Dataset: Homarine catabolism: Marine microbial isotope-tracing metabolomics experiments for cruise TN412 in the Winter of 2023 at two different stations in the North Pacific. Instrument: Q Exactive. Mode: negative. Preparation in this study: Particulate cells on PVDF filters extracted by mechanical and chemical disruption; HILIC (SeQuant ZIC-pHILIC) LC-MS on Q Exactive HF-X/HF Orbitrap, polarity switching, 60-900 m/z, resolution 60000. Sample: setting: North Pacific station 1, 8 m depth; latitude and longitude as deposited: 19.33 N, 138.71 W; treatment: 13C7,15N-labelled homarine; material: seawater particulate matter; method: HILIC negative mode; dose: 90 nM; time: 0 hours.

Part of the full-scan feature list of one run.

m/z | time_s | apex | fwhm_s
228.089 | 1421 | 6.0e4 | 25
115.029 | 1421 | 5.4e4 | 30
198.078 | 1421 | 5.1e4 | 36
142.061 | 1421 | 4.2e4 | 9
122.043 | 1421 | 4.1e4 | 13
61.006 | 1421 | 3.8e4 | 11
99.044 | 1421 | 3.7e4 | 21
227.916 | 1421 | 3.7e4 | 7
192.041 | 1421 | 3.2e4 | 19
118.004 | 1421 | 2.6e4 | 9
283.264 | 1422 | 5.4e4 | 22
108.039 | 1422 | 4.9e4 | 23
123.983 | 1422 | 2.6e4 | 9
286.923 | 1423 | 6.8e4 | 20
153.041 | 1423 | 3.4e4 | 9
145.040 | 1423 | 3.1e4 | 5
239.923 | 1424 | 7.4e4 | 16
200.957 | 1424 | 4.0e4 | 13
205.073 | 1425 | 1.1e5 | 30
141.066 | 1425 | 6.1e4 | 36
147.056 | 1425 | 5.3e4 | 22
330.900 | 1425 | 3.8e4 | 7
83.000 | 1425 | 3.3e4 | 7
131.035 | 1426 | 2.2e5 | 32
151.062 | 1426 | 1.2e5 | 15
69.016 | 1426 | 8.9e4 | 23
147.030 | 1426 | 8.2e4 | 32
123.030 | 1426 | 8.1e4 | 20
158.035 | 1426 | 7.0e4 | 28
172.062 | 1426 | 6.8e4 | 25
333.881 | 1426 | 6.8e4 | 12
94.040 | 1426 | 5.8e4 | 23
139.062 | 1426 | 5.6e4 | 17
220.084 | 1426 | 5.5e4 | 17
108.044 | 1426 | 5.3e4 | 25
164.065 | 1426 | 4.8e4 | 21
342.880 | 1426 | 4.5e4 | 6
146.054 | 1426 | 4.4e4 | 6
80.013 | 1426 | 4.1e4 | 9
61.036 | 1427 | 1.1e5 | 8
85.028 | 1427 | 9.2e4 | 38
259.920 | 1427 | 7.7e4 | 16
186.078 | 1427 | 7.4e4 | 40
247.912 | 1427 | 6.5e4 | 10
204.089 | 1427 | 5.3e4 | 12
153.066 | 1427 | 5.2e4 | 24
96.044 | 1427 | 4.6e4 | 35
126.066 | 1427 | 3.4e4 | 6
101.023 | 1427 | 1.2e5 | 59
407.870 | 1427 | 5.6e4 | 10
181.958 | 1427 | 4.6e4 | 12
93.000 | 1427 | 4.0e4 | 13
353.877 | 1428 | 7.9e4 | 10
192.077 | 1428 | 5.8e4 | 24
169.098 | 1428 | 4.2e4 | 29
141.001 | 1429 | 9.6e4 | 27
300.895 | 1429 | 9.0e4 | 14
166.025 | 1429 | 3.7e4 | 11
81.008 | 1429 | 3.1e4 | 8
117.019 | 1430 | 4.8e4 | 15
121.003 | 1430 | 4.4e4 | 26
143.070 | 1430 | 4.4e4 | 20
153.030 | 1431 | 1.2e5 | 31
418.867 | 1431 | 1.2e5 | 15
378.874 | 1431 | 1.1e5 | 13
102.055 | 1431 | 9.0e4 | 15
132.019 | 1431 | 8.3e4 | 33
217.073 | 1431 | 7.4e4 | 23
207.088 | 1431 | 7.0e4 | 12
325.892 | 1431 | 6.9e4 | 8
221.068 | 1431 | 5.5e4 | 23
203.093 | 1431 | 4.6e4 | 7
119.060 | 1431 | 4.0e4 | 23
98.043 | 1431 | 3.8e4 | 6
434.843 | 1431 | 3.6e4 | 6
484.838 | 1432 | 8.7e4 | 10
394.851 | 1432 | 5.0e4 | 10
113.023 | 1432 | 3.1e4 | 4
84.019 | 1433 | 2.3e5 | 42
189.078 | 1433 | 1.8e5 | 40
129.030 | 1433 | 1.5e5 | 31
345.888 | 1433 | 1.0e5 | 9
216.089 | 1433 | 7.0e4 | 24
218.068 | 1433 | 6.8e4 | 13
344.878 | 1433 | 6.5e4 | 12
112.998 | 1433 | 3.6e4 | 12
94.004 | 1434 | 1.8e5 | 19
100.003 | 1434 | 1.8e5 | 20
135.055 | 1434 | 1.3e5 | 33
451.852 | 1434 | 1.2e5 | 6
188.057 | 1434 | 9.0e4 | 15
504.835 | 1434 | 8.6e4 | 6
398.870 | 1434 | 6.9e4 | 17
219.088 | 1434 | 6.8e4 | 24
431.856 | 1434 | 6.5e4 | 10
133.059 | 1434 | 6.1e4 | 22
524.831 | 1434 | 5.9e4 | 6
163.051 | 1434 | 5.5e4 | 21
337.889 | 1434 | 4.4e4 | 9
84.044 | 1434 | 4.1e4 | 9
162.078 | 1434 | 4.1e4 | 17
364.874 | 1435 | 1.1e5 | 8
128.034 | 1435 | 8.6e4 | 27
203.057 | 1435 | 8.6e4 | 25
115.050 | 1435 | 8.5e4 | 25
127.014 | 1435 | 7.6e4 | 16
96.056 | 1435 | 7.5e4 | 28
174.067 | 1435 | 7.4e4 | 21
557.817 | 1435 | 6.7e4 | 4
168.077 | 1435 | 6.1e4 | 25
492.828 | 1435 | 5.4e4 | 6
165.066 | 1435 | 4.8e4 | 4
399.870 | 1435 | 4.2e4 | 11
223.083 | 1435 | 3.8e4 | 13
169.061 | 1435 | 3.8e4 | 12
84.021 | 1435 | 3.7e4 | 8
106.016 | 1435 | 3.2e4 | 6
126.030 | 1436 | 2.0e5 | 35
173.046 | 1436 | 1.6e5 | 26
182.057 | 1436 | 1.2e5 | 29
104.024 | 1436 | 1.1e5 | 31
590.804 | 1436 | 8.7e4 | 8
417.856 | 1436 | 7.5e4 | 7
134.071 | 1436 | 7.4e4 | 20
61.027 | 1436 | 7.4e4 | 19
112.014 | 1436 | 7.1e4 | 6
537.821 | 1436 | 7.1e4 | 7
124.039 | 1436 | 7.0e4 | 7
154.025 | 1436 | 6.8e4 | 7
610.799 | 1436 | 6.8e4 | 6
96.027 | 1436 | 5.8e4 | 6
505.835 | 1436 | 5.3e4 | 7
110.037 | 1436 | 4.7e4 | 7
90.019 | 1436 | 3.8e4 | 21
61.002 | 1437 | 1.5e5 | 7
167.057 | 1437 | 7.7e4 | 26
88.003 | 1437 | 7.1e4 | 25
93.028 | 1437 | 5.1e4 | 21
188.046 | 1437 | 4.4e4 | 13
87.008 | 1438 | 1.6e5 | 35
135.019 | 1438 | 1.5e5 | 21
214.081 | 1438 | 1.3e5 | 21
568.814 | 1438 | 1.0e5 | 10
144.056 | 1438 | 9.5e4 | 25
177.041 | 1438 | 9.4e4 | 29
621.796 | 1438 | 8.6e4 | 9
410.868 | 1438 | 7.6e4 | 8
128.046 | 1438 | 6.8e4 | 7
397.859 | 1438 | 5.7e4 | 7
199.170 | 1438 | 4.7e4 | 18
144.019 | 1438 | 4.4e4 | 8
206.057 | 1438 | 3.8e4 | 7
442.854 | 1439 | 1.2e5 | 13
134.985 | 1439 | 6.2e4 | 17
173.083 | 1440 | 5.4e4 | 12
117.091 | 1440 | 4.8e4 | 35
156.942 | 1441 | 2.0e5 | 12
89.013 | 1441 | 1.9e5 | 12
171.067 | 1441 | 1.4e5 | 27
84.027 | 1441 | 1.3e5 | 34
184.007 | 1441 | 1.1e5 | 35
96.019 | 1441 | 8.2e4 | 24
146.072 | 1441 | 7.9e4 | 13
194.057 | 1441 | 7.8e4 | 25
122.024 | 1441 | 6.3e4 | 23
161.083 | 1441 | 5.0e4 | 28
167.046 | 1441 | 9.8e4 | 16
190.062 | 1441 | 8.3e4 | 6
117.045 | 1441 | 6.8e4 | 11
165.030 | 1441 | 5.9e4 | 24
136.014 | 1441 | 5.6e4 | 28
171.138 | 1443 | 8.4e4 | 30
266.930 | 1444 | 1.3e5 | 9
97.003 | 1445 | 1.9e5 | 7
159.067 | 1445 | 1.7e5 | 44
328.880 | 1445 | 1.6e5 | 7
222.915 | 1445 | 1.5e5 | 12
286.923 | 1445 | 1.3e5 | 10
162.030 | 1445 | 1.1e5 | 29
89.023 | 1445 | 1.1e5 | 16
61.036 | 1445 | 1.0e5 | 11
108.027 | 1445 | 7.7e4 | 7
283.907 | 1446 | 1.9e5 | 11
100.003 | 1446 | 1.8e5 | 15
352.895 | 1447 | 2.1e5 | 9
92.049 | 1448 | 1.5e5 | 46
357.386 | 1448 | 1.5e5 | 6
418.867 | 1449 | 2.1e5 | 9
191.057 | 1449 | 1.8e5 | 9
214.081 | 1449 | 1.7e5 | 62
397.860 | 1450 | 2.3e5 | 8
187.062 | 1450 | 2.2e5 | 15
250.921 | 1450 | 2.2e5 | 13
176.046 | 1450 | 1.4e5 | 27
87.019 | 1450 | 1.1e5 | 26
262.908 | 1450 | 1.1e5 | 11
135.030 | 1451 | 2.3e5 | 4
207.953 | 1451 | 2.1e5 | 5
141.030 | 1451 | 2.0e5 | 17
79.029 | 1451 | 1.5e5 | 10
151.051 | 1452 | 1.9e5 | 31
129.091 | 1452 | 1.8e5 | 39
102.019 | 1453 | 1.7e5 | 14
115.039 | 1454 | 1.8e5 | 39
473.860 | 1455 | 2.3e5 | 8
178.062 | 1455 | 2.3e5 | 15
213.073 | 1455 | 2.2e5 | 14
137.046 | 1456 | 1.9e5 | 14
602.807 | 1456 | 1.7e5 | 6
135.019 | 1456 | 1.6e5 | 17
129.030 | 1459 | 2.2e5 | 10
100.003 | 1459 | 1.7e5 | 10
84.027 | 1462 | 1.8e5 | 11
314.918 | 1463 | 2.3e5 | 10
135.019 | 1463 | 2.1e5 | 7
214.081 | 1470 | 2.2e5 | 9
215.074 | 1472 | 2.2e5 | 7
102.019 | 1473 | 1.9e5 | 14
112.039 | 1477 | 2.3e5 | 24
417.857 | 1477 | 1.8e5 | 13
214.081 | 1478 | 2.3e5 | 9
100.003 | 1481 | 2.2e5 | 20
546.850 | 1481 | 2.0e5 | 5
548.818 | 1482 | 2.2e5 | 5
418.866 | 1482 | 1.7e5 | 9
344.877 | 1482 | 1.7e5 | 4
204.971 | 1482 | 1.3e5 | 7
250.921 | 1483 | 2.3e5 | 6
311.892 | 1483 | 1.1e5 | 7
389.872 | 1484 | 2.2e5 | 5
352.895 | 1484 | 2.0e5 | 9
203.057 | 1484 | 1.1e5 | 10
89.013 | 1484 | 1.1e5 | 16
82.974 | 1485 | 9.2e4 | 6
273.926 | 1485 | 9.0e4 | 8
200.957 | 1485 | 8.0e4 | 12
266.930 | 1487 | 1.2e5 | 9
163.051 | 1488 | 5.6e4 | 10
262.908 | 1489 | 1.1e5 | 11
121.003 | 1489 | 6.4e4 | 12
165.078 | 1489 | 6.0e4 | 9
100.039 | 1491 | 1.6e5 | 13
88.003 | 1491 | 8.7e4 | 14
92.013 | 1491 | 5.9e4 | 11
112.022 | 1491 | 4.6e4 | 8
116.034 | 1492 | 1.2e5 | 15
215.057 | 1492 | 4.8e4 | 8
164.082 | 1493 | 6.0e4 | 8
181.958 | 1493 | 4.7e4 | 7
111.055 | 1494 | 2.2e5 | 8
112.003 | 1494 | 1.1e5 | 13
106.015 | 1494 | 4.1e4 | 5
568.814 | 1495 | 5.6e4 | 5
503.823 | 1495 | 5.6e4 | 6
128.046 | 1495 | 4.0e4 | 6
123.988 | 1495 | 2.9e4 | 6
93.045 | 1497 | 5.5e4 | 8
